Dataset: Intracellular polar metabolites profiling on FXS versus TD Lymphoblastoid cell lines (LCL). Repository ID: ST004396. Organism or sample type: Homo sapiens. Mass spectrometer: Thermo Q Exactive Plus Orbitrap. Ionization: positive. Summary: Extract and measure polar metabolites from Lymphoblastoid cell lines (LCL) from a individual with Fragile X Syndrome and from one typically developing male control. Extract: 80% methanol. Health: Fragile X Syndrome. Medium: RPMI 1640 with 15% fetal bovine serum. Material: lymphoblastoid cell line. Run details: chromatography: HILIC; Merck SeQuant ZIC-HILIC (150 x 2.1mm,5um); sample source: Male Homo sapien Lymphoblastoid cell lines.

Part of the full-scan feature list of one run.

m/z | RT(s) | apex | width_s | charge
100.112 | 427 | 7.0e5 | 42 | -
144.102 | 429 | 8.3e5 | 12 | 1
131.118 | 429 | 6.9e5 | 29 | -
203.223 | 429 | 3.8e5 | 72 | -
175.108 | 430 | 6.4e5 | 10 | 1
104.071 | 435 | 1.2e6 | 14 | 1
247.057 | 439 | 1.4e6 | 12 | 1
269.039 | 439 | 3.9e5 | 12 | -
205.068 | 442 | 4.4e5 | 9 | -
212.095 | 446 | 2.1e7 | 27 | 1
119.061 | 456 | 1.9e6 | 19 | 1
96.045 | 456 | 1.7e6 | 17 | 1
247.140 | 458 | 8.1e5 | 13 | 1
124.039 | 459 | 8.4e6 | 44 | 1
123.055 | 461 | 1.5e6 | 65 | 1
104.107 | 462 | 5.0e6 | 6 | -
131.118 | 462 | 5.6e5 | 30 | -
102.055 | 464 | 3.9e5 | 6 | -
104.071 | 466 | 6.1e5 | 41 | -
74.097 | 468 | 3.4e6 | 9 | -
120.066 | 468 | 2.7e6 | 10 | 1
86.061 | 468 | 1.7e6 | 6 | -
74.061 | 468 | 4.6e5 | 13 | -
88.076 | 469 | 2.4e6 | 69 | -
90.055 | 469 | 2.3e6 | 6 | -
119.061 | 469 | 1.6e6 | 10 | -
234.077 | 469 | 1.1e6 | 23 | 1
250.051 | 469 | 3.7e5 | 27 | -
114.066 | 471 | 9.4e5 | 6 | -
114.055 | 471 | 5.4e5 | 14 | -
132.066 | 472 | 3.2e7 | 14 | 1
86.060 | 472 | 2.3e6 | 10 | 1
104.107 | 474 | 1.1e7 | 21 | 1
118.086 | 474 | 1.1e6 | 17 | -
132.077 | 475 | 2.3e8 | 13 | 1
133.080 | 475 | 1.1e7 | 13 | 1
133.074 | 475 | 2.6e6 | 11 | 1
263.146 | 475 | 4.5e5 | 10 | -
72.081 | 475 | 4.1e5 | 33 | -
154.059 | 475 | 3.9e5 | 10 | -
258.110 | 476 | 2.5e7 | 13 | 1
280.092 | 476 | 2.5e6 | 11 | 1
114.066 | 476 | 1.2e6 | 13 | -
343.164 | 476 | 4.7e5 | 19 | 1
296.066 | 476 | 4.0e5 | 13 | -
110.072 | 476 | 4.0e5 | 14 | -
90.055 | 478 | 6.7e6 | 11 | 1
106.087 | 478 | 3.9e6 | 13 | 1
132.069 | 478 | 6.1e5 | 10 | -
96.045 | 479 | 1.2e6 | 11 | -
129.066 | 481 | 4.4e6 | 11 | 1
83.061 | 482 | 8.3e5 | 44 | -
365.105 | 482 | 6.4e5 | 19 | 1
130.050 | 484 | 2.2e7 | 4 | -
126.022 | 484 | 2.8e6 | 4 | -
88.076 | 484 | 2.4e6 | 9 | -
348.070 | 484 | 1.9e6 | 11 | 1
146.092 | 484 | 5.5e5 | 6 | -
169.058 | 485 | 1.3e6 | 9 | -
119.061 | 485 | 1.1e6 | 14 | -
170.058 | 486 | 6.0e6 | 14 | 1
130.159 | 486 | 5.7e6 | 56 | -
86.097 | 486 | 5.6e6 | 7 | -
74.097 | 486 | 4.5e6 | 17 | -
118.086 | 486 | 1.7e6 | 9 | -
101.071 | 486 | 1.7e6 | 6 | -
102.092 | 486 | 1.7e6 | 7 | -
120.102 | 486 | 1.1e6 | 6 | -
90.092 | 486 | 1.1e6 | 20 | -
240.180 | 486 | 5.1e5 | 7 | -
95.061 | 486 | 5.1e5 | 66 | -
155.154 | 486 | 4.7e5 | 7 | -
147.069 | 488 | 9.3e5 | 9 | -
167.048 | 489 | 1.6e6 | 6 | -
147.070 | 489 | 1.4e6 | 14 | -
131.047 | 489 | 3.9e5 | 16 | -
110.027 | 491 | 5.8e6 | 11 | 1
664.116 | 491 | 5.1e6 | 13 | 1
146.092 | 491 | 2.3e6 | 9 | 1
147.076 | 492 | 1.9e8 | 14 | 1
130.050 | 492 | 1.2e8 | 14 | 1
84.045 | 492 | 2.0e7 | 11 | 1
148.080 | 492 | 1.0e7 | 14 | 1
171.076 | 492 | 1.0e7 | 14 | 1
131.053 | 492 | 6.5e6 | 14 | 1
101.071 | 492 | 2.6e6 | 7 | 1
332.561 | 492 | 1.7e6 | 11 | 2
148.073 | 492 | 1.4e6 | 14 | 1
542.068 | 492 | 3.8e5 | 11 | -
126.022 | 494 | 3.4e7 | 11 | 1
123.055 | 494 | 3.5e6 | 20 | 1
167.048 | 494 | 2.0e6 | 7 | 1
251.036 | 494 | 8.6e5 | 10 | -
102.055 | 494 | 7.0e5 | 11 | -
143.049 | 494 | 4.8e5 | 11 | -
108.012 | 494 | 3.6e5 | 9 | -
130.159 | 495 | 5.5e6 | 9 | -
74.097 | 495 | 3.6e6 | 9 | -
84.045 | 496 | 1.3e7 | 9 | 1
131.118 | 498 | 7.4e5 | 53 | -
133.061 | 499 | 6.5e6 | 10 | 1
90.055 | 499 | 5.3e6 | 6 | -
124.039 | 499 | 5.0e6 | 153 | -
156.077 | 499 | 2.9e6 | 54 | -
87.056 | 499 | 5.1e5 | 11 | -
203.223 | 499 | 5.0e5 | 74 | 1
87.045 | 501 | 9.0e5 | 9 | -
86.060 | 501 | 5.4e5 | 6 | -
104.071 | 502 | 3.3e6 | 6 | -
169.058 | 502 | 1.2e6 | 10 | -
155.043 | 502 | 5.1e5 | 7 | -
90.055 | 504 | 1.0e7 | 7 | 1
365.105 | 504 | 1.7e6 | 19 | 1
100.112 | 504 | 6.9e5 | 44 | -
146.980 | 505 | 4.9e5 | 39 | -
104.071 | 506 | 1.3e7 | 6 | 1
130.159 | 506 | 6.1e6 | 20 | -
88.076 | 506 | 2.5e6 | 37 | -
119.061 | 506 | 9.4e5 | 52 | -
116.071 | 508 | 8.4e6 | 6 | 1
162.112 | 508 | 1.9e6 | 6 | -
258.110 | 508 | 1.9e6 | 6 | -
86.097 | 508 | 1.9e6 | 14 | -
102.092 | 508 | 6.0e5 | 7 | -
155.154 | 508 | 5.3e5 | 6 | -
120.102 | 508 | 4.5e5 | 13 | -
146.118 | 508 | 4.2e5 | 6 | -
416.373 | 508 | 3.5e5 | 6 | -
87.045 | 509 | 3.0e6 | 10 | 1
86.061 | 509 | 2.6e6 | 10 | 1
308.091 | 511 | 2.0e7 | 11 | 1
86.061 | 511 | 2.7e6 | 11 | 1
90.092 | 511 | 1.1e6 | 7 | -
96.045 | 511 | 9.6e5 | 10 | -
330.073 | 512 | 4.9e6 | 11 | 1
74.097 | 512 | 4.0e6 | 39 | -
118.061 | 512 | 2.6e6 | 6 | -
144.982 | 512 | 1.4e6 | 29 | -
227.114 | 512 | 1.2e6 | 9 | 1
346.046 | 512 | 7.4e5 | 11 | 1
131.162 | 512 | 5.6e5 | 79 | -
152.049 | 512 | 4.2e5 | 11 | -
84.045 | 514 | 9.0e6 | 6 | -
102.055 | 514 | 3.2e6 | 6 | 1
118.086 | 514 | 1.1e6 | 14 | -
250.051 | 514 | 6.9e5 | 19 | -
110.072 | 514 | 5.7e5 | 40 | -
102.092 | 514 | 5.4e5 | 24 | -
234.077 | 515 | 9.1e5 | 20 | 1
118.061 | 516 | 5.8e6 | 7 | 1
76.040 | 516 | 3.6e5 | 13 | -
148.060 | 518 | 9.4e7 | 11 | 1
130.050 | 518 | 2.4e7 | 11 | 1
84.045 | 518 | 1.1e7 | 9 | 1
149.064 | 518 | 5.2e6 | 11 | 1
90.092 | 518 | 1.2e6 | 11 | -
83.061 | 518 | 8.4e5 | 27 | -
100.112 | 518 | 7.6e5 | 23 | -
317.082 | 518 | 4.0e5 | 10 | 1
399.144 | 519 | 5.1e6 | 21 | 1
262.050 | 519 | 1.8e6 | 20 | 1
216.063 | 519 | 8.8e5 | 13 | -
116.071 | 519 | 8.6e5 | 26 | -
184.073 | 521 | 2.2e8 | 13 | 1
206.055 | 521 | 3.1e6 | 16 | 1
395.161 | 521 | 1.3e6 | 14 | 1
156.042 | 521 | 8.3e5 | 14 | -
339.107 | 521 | 7.3e5 | 11 | -
125.000 | 521 | 6.8e5 | 13 | -
222.029 | 521 | 6.5e5 | 14 | -
367.139 | 524 | 1.7e7 | 11 | 1
86.097 | 524 | 3.3e6 | 48 | -
185.071 | 524 | 7.2e5 | 14 | -
427.106 | 524 | 5.8e5 | 11 | 1
582.210 | 524 | 4.7e5 | 9 | 1
221.186 | 524 | 3.9e5 | 6 | -
389.121 | 525 | 7.8e5 | 11 | 1
184.084 | 525 | 6.3e5 | 13 | -
184.097 | 525 | 4.1e5 | 13 | -
184.051 | 525 | 3.8e5 | 10 | -
176.103 | 526 | 8.2e5 | 14 | 1
159.076 | 526 | 5.0e5 | 13 | -
162.076 | 528 | 3.8e5 | 10 | -
134.045 | 529 | 1.8e6 | 11 | 1
428.036 | 536 | 1.8e6 | 13 | 1
83.061 | 541 | 6.4e5 | 9 | -
132.077 | 541 | 4.9e5 | 19 | -
104.107 | 542 | 7.8e6 | 15 | -
212.043 | 542 | 1.6e6 | 10 | 1
96.045 | 542 | 1.0e6 | 49 | -
118.086 | 542 | 7.3e5 | 9 | -
608.088 | 545 | 1.7e6 | 13 | 1
138.055 | 545 | 7.8e5 | 13 | 1
204.087 | 547 | 2.3e6 | 10 | 1
186.076 | 547 | 9.1e5 | 13 | 1
146.980 | 547 | 7.6e5 | 52 | -
102.092 | 547 | 5.8e5 | 54 | -
388.181 | 547 | 5.1e5 | 16 | 1
136.062 | 547 | 4.8e5 | 73 | -
114.066 | 547 | 4.1e5 | 17 | -
88.076 | 552 | 2.5e6 | 38 | -
90.092 | 552 | 1.2e6 | 33 | -
118.086 | 552 | 6.3e5 | 9 | -
74.097 | 554 | 3.9e6 | 7 | -
365.105 | 555 | 9.7e5 | 12 | 1
250.051 | 555 | 3.7e5 | 10 | -
234.077 | 557 | 6.0e5 | 9 | 1
203.223 | 557 | 3.9e5 | 10 | 1
119.061 | 563 | 6.4e5 | 17 | -
144.982 | 567 | 1.8e6 | 55 | 1
308.091 | 567 | 1.4e6 | 45 | 1
204.087 | 567 | 3.6e5 | 16 | 1
335.073 | 573 | 8.4e5 | 12 | 1
90.092 | 576 | 1.2e6 | 17 | -
74.097 | 579 | 4.2e6 | 19 | -
131.118 | 579 | 6.7e5 | 32 | -
90.092 | 581 | 1.3e6 | 6 | -
83.061 | 581 | 6.7e5 | 39 | -
118.086 | 583 | 7.6e5 | 40 | -
131.163 | 583 | 5.5e5 | 6 | -
104.107 | 584 | 3.7e7 | 6 | 1
119.061 | 584 | 6.6e5 | 16 | -
131.118 | 587 | 7.8e5 | 14 | -
104.107 | 589 | 4.3e7 | 12 | 1
88.076 | 589 | 2.7e6 | 38 | -
131.162 | 589 | 6.0e5 | 61 | 1
508.003 | 590 | 1.1e7 | 14 | 1
570.998 | 590 | 1.4e6 | 13 | 1
90.092 | 590 | 1.4e6 | 14 | -
529.970 | 590 | 1.4e6 | 13 | 1
102.092 | 590 | 4.8e5 | 10 | -
627.949 | 590 | 3.7e5 | 17 | 1
74.097 | 592 | 4.1e6 | 6 | -
119.061 | 592 | 5.6e5 | 6 | -
388.181 | 592 | 4.3e5 | 35 | 1
96.045 | 593 | 7.9e5 | 7 | -
83.061 | 593 | 6.9e5 | 25 | -
405.009 | 596 | 5.8e5 | 12 | 1
422.035 | 596 | 4.4e5 | 13 | 1
136.062 | 597 | 4.7e6 | 35 | 1
265.111 | 603 | 8.4e5 | 33 | 1
83.061 | 610 | 6.6e5 | 7 | -
96.045 | 613 | 8.9e5 | 41 | -
119.061 | 615 | 5.9e5 | 31 | -
130.159 | 619 | 8.0e6 | 129 | -
118.086 | 619 | 8.7e5 | 32 | -
83.061 | 619 | 6.6e5 | 15 | -
242.642 | 626 | 6.0e5 | 16 | 2
709.934 | 629 | 2.1e6 | 20 | 1
710.077 | 629 | 2.1e6 | 23 | -
709.647 | 629 | 7.2e5 | 23 | -
827.921 | 631 | 8.5e5 | 23 | 3
828.422 | 632 | 9.2e5 | 19 | -
710.506 | 632 | 5.5e5 | 23 | -
710.220 | 634 | 1.6e6 | 22 | -
828.088 | 634 | 1.3e6 | 20 | 1
621.318 | 634 | 7.3e5 | 22 | -
118.086 | 634 | 5.6e5 | 19 | -
827.754 | 634 | 4.3e5 | 19 | -
709.791 | 635 | 1.7e6 | 23 | -
710.363 | 635 | 9.8e5 | 22 | -
83.061 | 635 | 6.2e5 | 16 | -
621.443 | 635 | 5.9e5 | 20 | -
621.569 | 635 | 4.5e5 | 26 | -
621.193 | 635 | 4.2e5 | 22 | 2
828.589 | 637 | 5.9e5 | 20 | -
203.150 | 638 | 1.0e6 | 17 | 1
88.076 | 644 | 2.7e6 | 9 | -
613.159 | 645 | 1.2e6 | 12 | 1
502.002 | 651 | 7.0e5 | 15 | 1
484.975 | 653 | 6.8e5 | 15 | 1
96.045 | 656 | 8.4e5 | 32 | -
119.061 | 656 | 5.5e5 | 183 | -
100.112 | 658 | 1.0e6 | 255 | -
88.076 | 660 | 2.7e6 | 15 | -
74.097 | 670 | 4.7e6 | 9 | -
96.045 | 672 | 7.4e5 | 7 | -
483.991 | 672 | 5.1e5 | 16 | 1
104.107 | 675 | 8.9e6 | 25 | -
118.086 | 675 | 8.0e5 | 41 | -
102.092 | 679 | 5.9e5 | 315 | -
86.097 | 680 | 1.5e6 | 44 | -
189.160 | 682 | 5.9e5 | 18 | 1
96.045 | 683 | 8.2e5 | 88 | -
131.118 | 683 | 6.1e5 | 57 | -
133.097 | 686 | 5.5e5 | 7 | -
116.071 | 694 | 1.3e6 | 29 | 1
133.097 | 694 | 7.8e5 | 15 | 1
88.076 | 695 | 2.9e6 | 28 | -
104.107 | 696 | 7.1e6 | 26 | -
74.097 | 705 | 4.9e6 | 34 | -
88.076 | 705 | 2.9e6 | 19 | -
90.092 | 708 | 1.4e6 | 104 | -
74.097 | 711 | 4.8e6 | 4 | -
144.982 | 713 | 1.4e6 | 83 | -
523.998 | 713 | 5.2e5 | 20 | 1
161.128 | 714 | 3.7e5 | 22 | -
118.086 | 718 | 7.3e5 | 20 | -
104.107 | 720 | 7.5e6 | 19 | -
74.097 | 730 | 5.2e6 | 12 | -
90.092 | 730 | 1.5e6 | 18 | -
131.163 | 733 | 7.3e5 | 6 | -
104.107 | 737 | 4.5e6 | 7 | -
131.118 | 740 | 6.2e5 | 38 | -
124.039 | 743 | 2.4e6 | 39 | -
104.107 | 746 | 5.3e6 | 69 | -
160.076 | 748 | 4.4e5 | 47 | 1
322.077 | 755 | 9.0e5 | 12 | 1
344.058 | 755 | 3.5e5 | 12 | 1
74.097 | 765 | 5.7e6 | 25 | -
83.061 | 765 | 6.6e5 | 111 | -
90.092 | 767 | 1.7e6 | 37 | -
131.118 | 768 | 5.9e5 | 18 | -
86.097 | 777 | 7.3e5 | 7 | -
131.118 | 778 | 6.9e5 | 9 | -
74.097 | 780 | 5.7e6 | 7 | -
90.092 | 781 | 1.6e6 | 15 | -
74.097 | 783 | 5.7e6 | 7 | -
124.039 | 783 | 2.4e6 | 120 | -
175.119 | 786 | 1.1e7 | 26 | 1
90.092 | 797 | 1.6e6 | 15 | -
74.097 | 800 | 5.6e6 | 16 | -
131.118 | 806 | 6.3e5 | 25 | -
88.076 | 816 | 3.5e6 | 31 | -
96.045 | 816 | 7.5e5 | 37 | -
74.097 | 822 | 6.1e6 | 22 | -
118.086 | 838 | 7.5e5 | 51 | -
131.118 | 840 | 6.6e5 | 25 | -
74.097 | 841 | 5.8e6 | 9 | -
74.097 | 850 | 5.4e6 | 6 | -
74.097 | 862 | 6.5e6 | 20 | -
100.112 | 867 | 1.1e6 | 139 | -
96.045 | 867 | 7.2e5 | 25 | -
118.086 | 870 | 6.4e5 | 15 | -
104.107 | 872 | 5.3e6 | 86 | -
86.097 | 872 | 9.9e5 | 108 | -
90.092 | 881 | 1.9e6 | 91 | -
74.097 | 882 | 6.7e6 | 23 | -
74.097 | 892 | 6.3e6 | 9 | -
118.086 | 892 | 5.7e5 | 73 | -
130.159 | 894 | 1.3e7 | 280 | -
87.092 | 907 | 7.2e5 | 292 | -
114.092 | 913 | 6.8e5 | 391 | -
74.097 | 920 | 6.5e6 | 28 | -
114.091 | 920 | 7.0e5 | 18 | -
104.107 | 923 | 3.3e6 | 12 | -
96.045 | 933 | 7.5e5 | 63 | -
74.097 | 937 | 6.3e6 | 10 | -
114.091 | 939 | 6.8e5 | 7 | -
114.091 | 948 | 7.0e5 | 7 | -
88.076 | 954 | 3.8e6 | 28 | -
96.045 | 961 | 7.8e5 | 26 | -
114.091 | 965 | 7.0e5 | 12 | -
100.112 | 967 | 1.2e6 | 44 | -
96.045 | 977 | 6.8e5 | 10 | -
118.086 | 986 | 5.9e5 | 29 | -
